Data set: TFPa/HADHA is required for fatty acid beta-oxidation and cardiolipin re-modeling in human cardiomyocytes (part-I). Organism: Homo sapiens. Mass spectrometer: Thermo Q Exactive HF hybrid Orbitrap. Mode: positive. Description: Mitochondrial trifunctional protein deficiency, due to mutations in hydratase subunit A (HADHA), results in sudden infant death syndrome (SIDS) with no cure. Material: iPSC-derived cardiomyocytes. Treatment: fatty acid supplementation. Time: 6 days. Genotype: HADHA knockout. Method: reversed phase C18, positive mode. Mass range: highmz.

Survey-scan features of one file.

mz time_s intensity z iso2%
1556.417 553 6.3e4 2 -
1523.893 553 5.5e4 - -
1485.974 553 1.6e5 - -
1586.929 553 1.0e5 - -
1453.270 553 7.5e4 - -
1501.432 553 6.8e4 1 -
1608.384 553 5.1e4 - -
1485.468 554 1.9e5 - -
1546.910 554 1.7e5 - -
1554.905 554 9.2e4 - -
1566.406 554 6.3e4 - -
1575.393 554 6.3e4 - -
1511.922 554 3.1e5 - -
1548.922 554 2.2e5 - -
1577.400 554 1.9e5 - -
1503.925 554 1.3e5 - -
1553.116 554 1.3e5 - -
1541.102 554 1.1e5 - -
1605.883 554 1.1e5 - -
1512.424 554 1.0e5 - -
1454.208 554 8.0e4 - -
1475.078 554 7.8e4 - -
1486.966 554 7.4e4 - -
1526.913 554 7.2e4 - -
1562.886 554 7.1e4 - -
1587.920 554 6.9e4 - -
1790.243 554 5.8e4 - -
1546.057 554 5.2e4 - -
1569.407 554 5.2e4 - -
1469.435 554 5.0e4 - -
1552.399 554 4.9e4 - -
1583.887 554 4.7e4 - -
1602.388 554 4.7e4 - -
1511.064 554 4.3e4 - -
1514.932 554 1.8e5 - -
1516.440 554 1.4e5 - -
1523.416 554 1.3e5 1 -
1469.125 554 1.4e5 1 -
1526.430 554 1.0e5 - -
1567.412 554 5.0e4 - -
1594.887 555 5.7e4 - -
1597.896 555 7.2e4 1 -
1586.398 555 5.6e4 1 -
1625.863 555 3.7e4 - -
1547.421 556 2.9e5 2 -
1512.925 556 2.5e5 - -
1452.202 556 2.0e5 - -
1469.233 556 1.8e5 - -
1529.923 556 9.7e4 - -
1618.383 556 8.7e4 1 -
1607.886 556 8.0e4 - -
1581.903 556 7.4e4 - -
1566.898 556 7.3e4 - -
1452.266 556 6.5e4 - -
1600.889 556 6.5e4 - -
1635.355 556 6.0e4 - -
1529.025 556 5.7e4 - -
1631.858 556 5.5e4 - -
1555.407 556 5.1e4 2 -
1624.363 556 4.9e4 - -
1653.856 556 4.8e4 - -
1500.447 556 4.4e4 - -
1531.954 556 2.8e5 - -
1510.473 556 2.1e5 - -
1532.455 556 1.9e5 - -
1633.854 556 1.7e5 1 -
1576.398 556 1.7e5 - -
1517.446 556 1.4e5 - -
1578.407 556 1.3e5 1 -
1569.880 556 1.0e5 1 63
1544.414 556 1.0e5 - -
1527.919 556 9.8e4 - -
1605.379 556 9.7e4 1 69
1513.425 556 9.4e4 - -
1694.820 556 7.9e4 1 -
1644.888 556 7.8e4 - -
1538.933 556 7.6e4 1 -
1458.008 556 7.4e4 - -
1638.875 556 7.3e4 1 -
1648.364 556 7.1e4 - -
1536.420 556 6.6e4 2 -
1434.981 556 6.1e4 - -
1603.375 556 5.9e4 - -
1470.299 556 5.5e4 - -
1596.388 556 4.8e4 2 -
1520.458 556 3.7e5 - -
1590.409 556 1.6e5 2 -
1585.919 556 1.4e5 - -
1510.974 556 1.2e5 - -
1748.360 556 1.2e5 - -
1615.896 556 1.1e5 1 -
1750.363 556 1.1e5 - -
1595.887 556 1.0e5 1 -
1528.439 556 8.8e4 1 -
1692.819 556 7.8e4 - -
1648.869 556 6.6e4 - -
1612.864 556 6.2e4 - -
1705.825 556 6.2e4 - -
1663.862 556 6.2e4 - -
1616.381 556 6.1e4 2 -
